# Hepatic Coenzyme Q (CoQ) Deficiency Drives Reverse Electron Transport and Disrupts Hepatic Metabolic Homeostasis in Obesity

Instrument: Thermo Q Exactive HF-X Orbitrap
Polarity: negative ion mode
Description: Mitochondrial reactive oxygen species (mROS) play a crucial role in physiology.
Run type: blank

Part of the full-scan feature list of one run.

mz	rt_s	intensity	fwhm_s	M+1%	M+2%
381.009	369	2.0e5	95	-	-
230.766	369	2.0e5	74	-	-
234.762	369	2.0e5	71	-	-
180.957	369	1.5e5	65	5	-
155.874	369	1.5e5	43	-	-
338.999	369	1.4e5	103	-	-
204.971	369	1.2e5	15	-	-
101.061	369	1.2e5	16	-	-
235.974	369	1.0e5	117	9	-
103.040	369	7.7e4	93	-	-
421.002	369	7.0e4	93	-	-
463.013	369	6.7e4	90	-	-
76.970	370	1.1e5	35	-	-
143.916	370	8.5e4	39	-	-
239.970	370	6.5e4	87	-	-
173.958	373	6.1e4	13	-	-
236.759	379	6.6e4	71	-	-
141.048	379	5.9e4	23	-	-
142.020	380	6.0e5	187	-	-
263.013	380	6.5e4	171	-	-
156.912	386	3.6e5	93	-	-
112.923	386	1.8e5	12	-	-
103.957	386	1.1e5	69	-	-
223.799	387	1.6e5	87	-	-
158.911	387	1.2e5	73	-	-
271.888	387	7.6e4	79	-	-
180.957	388	1.4e5	60	-	-
182.955	391	6.7e4	106	-	-
221.801	393	1.3e5	90	-	-
158.911	397	1.0e5	13	-	-
76.970	397	1.0e5	10	-	-
269.890	397	9.1e4	79	-	-
225.796	397	8.6e4	80	-	-
404.971	397	7.7e4	96	-	-
114.921	397	7.6e4	84	-	-
345.016	397	6.5e4	149	-	-
143.916	398	1.1e5	23	-	-
115.004	401	1.2e5	6	-	-
76.970	404	1.5e5	9	-	-
99.926	404	8.5e4	14	-	-
